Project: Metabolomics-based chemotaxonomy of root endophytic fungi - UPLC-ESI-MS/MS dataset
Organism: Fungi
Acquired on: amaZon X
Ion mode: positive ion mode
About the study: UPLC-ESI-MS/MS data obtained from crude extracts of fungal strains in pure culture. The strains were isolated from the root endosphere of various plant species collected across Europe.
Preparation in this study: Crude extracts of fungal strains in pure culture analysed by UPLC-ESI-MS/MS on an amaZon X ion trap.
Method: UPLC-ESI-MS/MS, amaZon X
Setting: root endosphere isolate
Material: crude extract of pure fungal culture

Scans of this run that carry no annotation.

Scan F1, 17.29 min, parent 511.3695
BEGIN PEAKS
221.147  54
237.203  73
242.116  73
253.150  54
254.116  65
256.114  183
256.267  62
283.140  1000
284.099  79
297.053  70
303.112  118
327.036  219
327.233  61
343.222  143
365.241  66
384.334  79
384.866  91
405.170  70
413.121  72
431.297  64
442.763  81
443.319  54
453.241  71
464.358  55
465.199  168
466.199  66
467.226  148
469.306  79
489.897  59
492.374  68
493.177  118
493.414  102
494.272  65
494.505  124
495.033  91
495.520  87
END PEAKS

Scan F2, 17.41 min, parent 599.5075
BEGIN PEAKS
176.991  490
244.225  246
247.216  215
263.193  133
300.209  201
301.084  225
317.178  217
337.116  288
342.116  181
343.091  209
348.398  154
362.780  274
371.185  155
389.178  139
390.241  212
415.186  302
441.240  151
469.272  222
472.323  159
493.360  321
500.303  176
511.199  381
516.179  214
526.303  156
531.213  141
539.180  242
543.472  462
552.619  191
553.365  295
555.250  766
556.094  453
557.084  158
562.453  258
580.447  1000
581.335  272
584.366  198
END PEAKS

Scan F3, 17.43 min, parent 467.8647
BEGIN PEAKS
177.088  256
198.914  241
216.992  239
239.112  660
283.099  721
294.117  215
299.165  1000
305.256  227
311.071  446
324.268  266
328.154  311
331.231  263
333.125  209
337.062  790
339.125  946
341.118  311
355.107  466
387.172  245
391.170  210
405.200  217
412.263  290
412.789  209
418.313  224
419.174  203
419.808  223
420.240  424
423.252  248
426.703  319
427.319  404
432.198  205
432.732  313
433.770  513
434.251  228
447.179  220
450.501  240
451.340  294
END PEAKS

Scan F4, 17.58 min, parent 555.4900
BEGIN PEAKS
229.960  74
235.991  75
239.053  94
252.022  126
273.178  86
283.201  393
304.084  82
305.334  77
325.187  90
327.117  251
328.080  106
335.014  104
371.158  251
398.147  82
463.290  80
483.092  88
485.022  78
507.245  73
508.993  89
509.309  172
511.126  408
511.467  100
513.155  76
515.108  148
519.304  100
521.399  1000
528.296  326
530.272  120
536.466  163
537.243  335
538.135  90
538.496  80
539.153  79
539.521  83
544.627  150
545.416  113
END PEAKS

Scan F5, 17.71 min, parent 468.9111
BEGIN PEAKS
299.196  464
300.250  457
327.196  364
328.180  493
335.172  310
336.183  306
337.137  1000
338.118  355
339.120  809
340.170  240
341.175  455
377.190  223
378.137  318
384.208  414
384.697  186
385.231  280
385.744  202
392.221  313
398.748  220
399.290  276
405.215  191
407.283  203
412.259  330
413.333  365
419.276  276
420.248  347
425.295  242
426.262  288
426.751  556
432.278  319
432.746  286
433.259  351
439.251  224
440.269  376
447.234  226
467.192  474
END PEAKS

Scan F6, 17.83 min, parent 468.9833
BEGIN PEAKS
188.932  178
265.201  164
299.279  586
299.737  165
300.257  327
323.003  174
326.171  189
327.189  523
328.218  238
335.140  348
337.096  805
338.082  259
339.155  1000
340.125  291
341.153  334
377.180  193
385.699  219
391.200  209
399.734  155
405.235  356
408.093  279
412.240  211
412.751  177
413.339  380
418.788  161
419.281  159
420.232  228
426.277  356
427.268  203
433.278  455
433.746  205
434.240  297
440.257  277
440.722  179
448.289  183
467.207  396
END PEAKS

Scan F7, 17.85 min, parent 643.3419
BEGIN PEAKS
235.897  401
261.084  484
303.056  415
309.116  429
329.116  606
335.170  736
336.343  446
337.094  970
350.040  346
359.209  329
427.897  583
493.679  340
502.198  500
511.301  784
512.223  797
539.710  365
555.280  501
573.169  423
582.585  418
585.407  385
598.179  442
599.367  564
600.226  804
601.354  596
601.622  500
603.130  333
604.147  408
606.523  329
615.468  400
615.993  451
618.678  471
620.798  325
621.901  574
624.071  1000
624.374  485
625.274  902
END PEAKS

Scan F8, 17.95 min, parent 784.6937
BEGIN PEAKS
317.270  341
340.678  271
368.152  305
455.368  349
469.312  287
502.362  387
504.193  272
599.736  360
602.680  253
607.584  295
626.209  270
645.897  305
668.120  364
705.326  358
708.486  418
713.772  417
723.317  426
735.403  289
736.325  1000
738.220  390
738.473  542
742.210  298
759.580  319
762.986  416
765.080  553
765.296  588
765.871  386
766.323  505
766.896  293
767.239  587
767.563  470
768.054  345
770.962  679
773.462  426
777.499  260
779.469  382
END PEAKS

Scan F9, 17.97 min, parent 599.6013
BEGIN PEAKS
291.241  417
311.365  424
334.173  401
352.241  356
355.366  415
358.429  369
439.334  355
445.523  970
450.211  563
469.772  613
475.461  400
507.429  452
522.861  432
527.440  350
535.087  407
537.142  539
542.485  353
543.177  459
543.480  634
544.408  455
545.416  401
554.648  476
555.272  1000
557.073  716
559.296  545
571.709  473
572.093  369
575.586  648
576.663  706
577.115  449
580.224  541
580.564  875
581.166  761
581.768  389
582.692  722
583.336  498
END PEAKS

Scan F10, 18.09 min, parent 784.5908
BEGIN PEAKS
449.367  280
492.243  421
495.741  316
503.342  808
520.331  329
550.491  517
599.244  512
599.503  961
601.412  597
610.116  299
635.993  272
640.050  631
654.366  281
659.156  425
665.771  303
691.491  264
694.268  347
718.834  282
722.459  363
736.348  307
737.282  490
738.436  516
738.869  265
739.337  328
755.398  496
757.553  306
761.333  294
764.826  324
765.354  1000
765.860  514
766.538  463
767.138  302
769.616  392
771.802  304
772.742  589
775.554  405
END PEAKS

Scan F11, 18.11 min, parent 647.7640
BEGIN PEAKS
234.943  90
291.152  194
311.104  80
329.102  118
336.171  64
347.096  294
367.111  74
385.203  517
386.145  92
389.272  37
403.263  44
404.203  70
423.137  59
435.292  42
441.209  1000
442.330  361
443.265  77
479.284  106
480.233  64
506.881  75
535.286  118
561.647  79
581.342  56
590.491  35
591.349  774
592.408  347
593.389  66
607.994  46
625.485  40
628.003  67
628.507  86
629.102  35
630.302  45
630.536  43
631.551  36
632.868  40
END PEAKS

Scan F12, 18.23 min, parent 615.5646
BEGIN PEAKS
187.084  116
255.183  140
263.272  96
291.084  100
309.303  98
313.179  124
353.210  124
415.165  95
425.451  185
436.365  157
463.428  111
479.178  102
479.960  91
503.377  130
504.147  135
505.436  142
513.621  223
516.515  168
517.116  96
521.399  122
522.400  103
523.503  359
535.015  125
541.371  283
553.460  98
563.053  118
572.935  183
584.367  102
585.397  98
593.224  139
594.142  101
596.110  195
597.402  1000
598.439  262
598.651  124
599.518  158
END PEAKS

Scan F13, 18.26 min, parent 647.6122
BEGIN PEAKS
234.966  65
259.816  156
277.270  67
291.085  96
311.070  103
347.124  115
367.145  78
368.053  80
374.022  77
377.178  83
385.205  392
441.227  1000
442.274  170
475.987  69
479.070  120
480.199  69
499.178  69
536.422  82
547.010  173
569.323  67
587.455  93
588.729  80
589.835  76
591.376  542
592.292  286
595.554  79
600.208  67
600.628  102
602.307  81
618.511  66
623.690  90
625.897  118
627.853  91
628.524  113
630.515  138
640.872  92
END PEAKS

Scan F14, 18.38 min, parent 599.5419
BEGIN PEAKS
184.996  214
299.709  291
301.241  248
383.084  224
418.710  281
450.178  296
457.335  218
465.106  276
486.335  524
493.399  259
499.029  417
501.092  332
501.866  309
507.845  305
508.865  349
511.361  268
514.120  318
525.487  256
535.335  326
543.403  359
551.366  287
553.835  347
554.188  208
554.619  361
555.241  489
555.834  219
561.803  254
567.377  687
571.990  206
577.607  669
579.846  413
581.354  391
582.146  1000
582.681  248
587.180  225
589.334  198
END PEAKS

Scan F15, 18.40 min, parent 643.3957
BEGIN PEAKS
337.022  266
344.080  254
388.022  221
410.085  209
450.266  213
493.178  379
513.522  277
520.459  235
523.054  307
544.616  334
550.870  235
552.965  506
567.741  216
568.690  301
580.684  235
581.242  254
587.180  377
589.180  272
591.991  660
593.180  226
594.522  229
597.834  410
599.183  1000
600.234  683
602.928  202
608.647  274
614.499  397
616.928  225
619.181  298
620.273  256
623.160  279
625.103  384
627.347  315
628.306  188
635.894  341
641.553  193
END PEAKS

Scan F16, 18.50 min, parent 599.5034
BEGIN PEAKS
213.116  279
310.178  279
332.010  267
361.835  268
405.210  357
421.117  264
425.928  268
434.242  273
453.835  512
470.774  337
480.806  454
483.366  354
485.335  320
499.090  659
500.327  437
507.248  290
513.147  356
540.053  272
541.897  358
553.688  375
555.219  473
556.275  706
559.273  527
562.018  530
564.015  357
568.209  279
576.526  319
576.868  427
577.300  564
577.761  573
578.355  269
581.174  1000
582.318  478
587.835  265
591.710  361
592.087  450
END PEAKS

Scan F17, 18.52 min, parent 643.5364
BEGIN PEAKS
194.178  235
244.053  158
287.053  178
295.178  202
361.678  142
361.932  240
433.022  179
434.023  146
446.741  152
491.022  148
493.055  148
505.272  185
506.969  240
538.932  154
542.662  534
543.957  190
544.634  232
545.644  226
547.522  389
552.147  157
553.772  271
563.678  150
568.178  154
581.109  273
581.751  181
597.594  228
599.257  1000
600.299  174
605.647  177
615.498  153
620.710  175
621.937  230
625.867  296
626.275  375
628.973  228
641.973  462
END PEAKS

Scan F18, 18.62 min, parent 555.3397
BEGIN PEAKS
257.111  255
305.116  205
359.773  240
362.059  290
362.867  277
437.023  188
448.022  234
455.246  1000
455.909  182
456.175  242
458.210  188
471.460  201
483.303  182
491.741  475
493.029  361
494.974  289
496.117  208
496.301  218
496.772  524
497.182  301
498.035  284
499.236  228
500.731  203
502.148  210
510.575  258
512.941  364
515.567  240
519.741  305
526.897  265
529.558  489
529.750  299
531.630  226
536.243  203
542.959  268
548.282  193
552.721  463
END PEAKS

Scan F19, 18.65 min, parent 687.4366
BEGIN PEAKS
496.848  789
497.043  254
542.335  289
560.334  274
586.500  801
587.553  403
587.904  373
588.563  449
593.808  447
595.906  963
601.366  319
607.992  435
611.076  362
611.463  269
612.379  656
618.431  266
628.614  307
638.866  349
641.347  270
643.120  703
643.349  502
647.960  394
652.075  244
653.084  765
658.397  279
664.994  573
668.120  1000
668.351  883
668.777  267
669.185  730
674.304  369
677.865  332
678.501  300
679.422  266
680.117  256
680.798  330
END PEAKS

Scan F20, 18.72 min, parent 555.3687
BEGIN PEAKS
239.928  239
309.366  235
378.054  552
416.772  280
423.210  348
434.053  371
438.045  288
445.773  456
449.272  582
455.275  1000
456.177  496
474.088  240
475.930  510
485.491  226
493.116  284
493.951  411
494.492  245
495.202  619
496.143  769
498.285  963
499.116  448
506.344  228
507.303  371
511.332  236
512.147  300
521.429  551
523.124  465
524.164  335
525.391  318
527.799  310
530.084  467
531.990  342
536.392  832
537.343  571
543.459  259
552.758  494
END PEAKS

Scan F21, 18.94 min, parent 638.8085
BEGIN PEAKS
196.035  29
265.006  17
283.103  17
339.144  14
352.023  20
425.022  22
427.183  56
439.691  18
471.147  37
477.741  16
516.147  24
522.304  16
533.181  28
534.210  21
538.724  30
554.054  25
557.522  17
559.116  24
560.428  30
565.615  24
571.368  19
574.241  28
577.229  21
578.709  22
579.494  18
585.617  17
593.834  17
597.146  29
603.068  15
608.147  17
620.808  16
621.249  1000
621.868  41
622.312  346
623.235  100
636.734  61
END PEAKS

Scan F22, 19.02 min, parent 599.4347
BEGIN PEAKS
238.053  252
257.022  280
258.963  225
293.897  383
389.272  257
422.928  334
440.679  623
455.022  246
461.249  364
472.367  303
473.022  403
478.025  316
493.246  302
498.948  412
501.772  426
505.938  488
511.286  369
525.366  467
530.772  350
536.104  334
537.213  781
540.774  304
544.459  551
551.763  536
553.101  773
555.012  732
555.232  1000
555.779  285
558.948  228
561.334  387
570.994  277
578.678  257
579.991  451
581.237  915
582.108  338
583.117  303
END PEAKS

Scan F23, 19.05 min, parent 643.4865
BEGIN PEAKS
196.136  1000
257.115  817
369.336  336
495.580  84
542.617  806
597.523  425
614.834  141
618.210  691
621.240  292
622.430  789
640.237  123
END PEAKS

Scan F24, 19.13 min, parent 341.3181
BEGIN PEAKS
109.136  132
119.144  29
123.021  208
138.052  110
146.990  312
151.052  89
159.084  292
163.178  519
192.085  247
201.114  104
209.116  271
215.054  817
219.760  23
237.146  175
248.061  133
258.916  350
265.151  281
266.021  104
267.148  525
283.241  435
285.147  322
300.022  1000
321.146  81
323.958  68
325.949  14
326.147  388
END PEAKS

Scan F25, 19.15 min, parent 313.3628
BEGIN PEAKS
106.990  417
109.025  366
110.084  373
111.102  273
117.145  179
123.147  671
134.973  1000
145.053  382
157.021  122
177.083  110
227.115  367
233.084  207
237.147  540
239.141  438
245.053  416
254.116  534
255.147  167
257.072  32
267.115  413
294.018  85
307.991  307
END PEAKS

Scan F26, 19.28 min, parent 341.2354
BEGIN PEAKS
109.020  151
111.112  745
121.115  395
137.016  127
138.022  150
175.053  441
227.178  147
261.268  67
264.958  260
265.185  268
285.021  159
285.306  398
298.148  406
308.895  154
322.897  359
323.320  20
333.178  1000
END PEAKS
